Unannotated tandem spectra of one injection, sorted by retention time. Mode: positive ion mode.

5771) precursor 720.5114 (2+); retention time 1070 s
58.065 100
86.096 7
125.000 3
184.073 83
495.264 4
551.324 2

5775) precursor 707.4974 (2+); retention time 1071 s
53.080 3
56.872 3
57.070 3
73.974 3
83.187 3
87.766 3
100.191 3
184.073 22
185.077 6
383.141 9
384.143 6
439.202 27
440.206 35
495.265 51
496.269 100
536.262 4
551.329 21
552.332 61
570.347 4
607.392 8
608.390 30
664.453 11

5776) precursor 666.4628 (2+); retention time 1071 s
100.112 100
101.115 12
117.138 19
364.355 12
365.359 12
366.373 10
367.377 15
381.384 55
382.386 63
383.399 63
384.402 61
385.146 19
440.206 24
441.209 43
442.212 29
496.269 28
497.272 80
498.275 85
553.335 27
554.337 43
610.400 16
648.648 72

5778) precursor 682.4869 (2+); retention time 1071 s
57.070 4
83.085 4
100.112 69
101.115 11
117.139 13
364.357 22
365.360 24
381.383 87
382.387 100
439.203 4
440.206 15
441.210 15
495.264 6
496.269 36
497.272 42
552.333 14
553.334 33
608.390 5
609.396 23
645.629 7
646.632 77
665.462 7

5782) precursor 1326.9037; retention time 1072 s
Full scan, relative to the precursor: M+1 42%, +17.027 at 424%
327.077 3
383.140 13
384.144 3
439.203 38
440.206 18
495.266 100
496.269 51
551.328 50
552.332 31
607.391 30
608.394 20
663.456 6
664.457 7

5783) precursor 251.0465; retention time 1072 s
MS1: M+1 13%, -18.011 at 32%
53.801 15
59.049 48
60.318 18
69.559 16
85.742 17
85.904 20
92.441 18
106.377 17
147.782 21
197.647 24
251.046 100

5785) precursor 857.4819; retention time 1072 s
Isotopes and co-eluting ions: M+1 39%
116.968 49
134.979 2
195.036 100

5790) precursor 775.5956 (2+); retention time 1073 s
67.054 3
81.070 2
86.096 7
91.054 2
93.070 2
96.081 4
111.092 17
112.095 4
113.107 14
125.000 3
184.073 100
385.276 3
386.277 4
390.276 2

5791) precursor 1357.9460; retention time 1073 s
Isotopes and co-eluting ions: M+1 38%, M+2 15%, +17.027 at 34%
307.319 3
383.138 8
439.201 22
440.206 10
469.454 3
488.669 3
495.266 100
495.338 5
496.269 48
551.328 61
552.331 40
607.391 57
608.393 43
635.547 3
663.452 38
664.456 29
796.456 4
1082.227 3
1231.292 4

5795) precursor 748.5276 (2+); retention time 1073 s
67.054 20
79.054 15
81.070 12
86.096 18
91.054 14
93.070 14
95.085 11
105.070 14
107.086 8
117.070 8
119.085 11
121.101 8
131.086 10
184.073 100
185.076 18
266.284 15
279.268 9
364.260 15
385.273 46
385.328 14
386.332 7
402.354 8

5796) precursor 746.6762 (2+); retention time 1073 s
86.096 7
105.070 4
117.070 3
125.000 3
131.085 4
184.073 100
355.299 4
384.325 26
401.352 15
665.596 4

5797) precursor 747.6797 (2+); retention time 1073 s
86.096 7
105.070 5
117.070 3
125.000 3
131.085 4
184.073 100
185.077 14
355.300 2
356.303 3
384.325 16
385.329 20
401.352 9
402.356 11
666.601 5

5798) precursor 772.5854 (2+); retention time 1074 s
86.096 8
125.000 3
184.073 100

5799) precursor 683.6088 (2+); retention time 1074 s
100.112 35
101.115 14
105.070 31
117.070 15
131.085 26
145.101 11
355.300 16
365.360 16
366.364 13
381.383 26
382.387 60
383.390 35
384.325 100
386.339 11
401.352 35
496.269 7
497.275 18
498.275 15
553.332 8
554.337 13
610.402 10
647.635 56

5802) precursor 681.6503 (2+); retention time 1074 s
57.070 3
100.112 42
117.139 8
364.357 22
381.383 100
383.141 3
384.142 3
439.202 11
440.206 18
495.265 24
496.269 51
551.326 7
552.332 33
608.393 18
645.628 50
664.454 4

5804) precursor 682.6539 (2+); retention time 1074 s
57.070 2
100.112 60
101.115 11
117.138 12
118.142 2
364.357 18
365.360 25
381.383 72
382.387 100
384.143 3
439.202 3
440.206 10
441.210 10
495.268 4
496.269 23
497.271 32
552.329 8
553.334 19
608.391 3
609.396 13
646.632 85
665.454 3

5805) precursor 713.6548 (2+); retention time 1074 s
76.456 3
105.070 100
117.070 18
122.096 10
131.086 23
143.085 3
145.101 7
184.073 19
201.164 3
355.298 8
383.330 7
384.326 45
386.341 90
395.327 3
401.352 14
403.367 13
412.356 45
414.319 5
414.373 86
429.383 14
431.398 12
695.640 3

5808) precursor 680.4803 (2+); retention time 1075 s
57.070 4
383.141 9
439.203 36
495.266 100
551.328 53
607.391 32
663.451 6

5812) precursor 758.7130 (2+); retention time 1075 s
74.096 3
86.096 7
105.070 7
125.000 2
184.073 100
384.326 5
386.341 8
401.351 3
412.356 3
414.372 10
431.402 2

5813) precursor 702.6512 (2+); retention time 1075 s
105.070 37
106.073 5
117.070 17
118.073 4
122.096 6
131.085 24
132.089 6
143.085 3
145.101 7
159.117 3
173.132 3
355.299 11
356.302 13
358.309 22
367.300 3
368.302 6
375.337 7
384.325 84
385.329 100
401.352 38
402.355 46
666.599 12

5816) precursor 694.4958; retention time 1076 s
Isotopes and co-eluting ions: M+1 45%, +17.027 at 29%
57.070 4
100.112 3
184.074 2
382.390 2
383.141 9
439.202 41
495.266 100
551.328 55
607.390 36
663.449 10

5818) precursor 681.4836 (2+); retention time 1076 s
100.112 42
117.139 9
364.357 21
381.383 100
439.204 4
440.206 7
495.266 10
496.269 22
551.328 3
552.331 13
608.393 9
645.628 47
664.456 2

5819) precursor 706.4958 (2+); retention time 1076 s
57.070 4
184.073 23
185.076 2
272.640 2
383.141 10
439.203 44
495.266 100
551.328 61
607.390 34
663.448 8
697.443 2

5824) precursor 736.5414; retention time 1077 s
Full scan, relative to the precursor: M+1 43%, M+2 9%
74.096 100
184.073 13

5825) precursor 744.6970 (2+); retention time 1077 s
60.081 14
86.096 4
95.085 4
105.070 52
117.070 10
122.096 8
131.085 11
145.101 4
184.073 45
185.077 4
355.299 10
367.298 5
384.325 67
386.341 100
399.335 4
400.359 16
401.352 35
403.368 25
414.375 4
417.342 4
603.525 4
667.609 9

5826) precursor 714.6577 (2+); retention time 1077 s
105.070 100
106.073 18
117.070 13
122.096 17
131.085 16
145.101 7
184.074 26
358.306 5
384.326 29
385.329 31
386.342 93
387.344 36
401.350 13
402.356 8
403.367 13
412.357 13
413.360 15
414.372 50
415.376 84
430.388 8
432.405 13
744.873 6

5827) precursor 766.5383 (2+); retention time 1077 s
86.096 8
125.000 3
184.073 100
341.304 2
625.517 3

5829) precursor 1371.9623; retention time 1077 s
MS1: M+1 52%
342.261 3
383.140 7
391.714 3
439.202 32
440.206 8
495.265 100
496.269 52
551.248 4
551.328 67
552.330 39
607.389 51
608.394 40
649.118 3
663.453 34
664.458 34
712.285 3
928.597 3

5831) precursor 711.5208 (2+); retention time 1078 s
100.112 27
184.073 44
381.383 17
382.386 20
383.397 20
384.325 12
384.403 15
385.144 10
440.206 17
441.209 35
442.217 27
496.269 32
497.272 100
498.275 77
552.331 13
553.332 49
554.337 63
570.545 39
609.396 23
610.400 51
648.644 33
666.461 18

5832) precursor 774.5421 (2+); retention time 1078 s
67.054 4
74.096 10
79.054 3
86.096 9
91.054 3
93.070 3
95.085 5
105.070 7
111.092 79
112.095 11
119.086 3
125.000 3
131.086 5
184.073 100
185.077 11
186.078 3
384.324 10
385.273 10
390.277 3
401.353 3
412.358 6
429.383 5

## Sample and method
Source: Homo sapiens
Instrument: Thermo Q Exactive Orbitrap
Preparation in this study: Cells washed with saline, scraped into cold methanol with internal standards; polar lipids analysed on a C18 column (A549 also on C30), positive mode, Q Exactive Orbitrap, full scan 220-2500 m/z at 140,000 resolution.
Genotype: wild type
Method: reversed phase C30, positive mode
Strain: A549
Material: lung cancer cells
Time: 24 hours
Project: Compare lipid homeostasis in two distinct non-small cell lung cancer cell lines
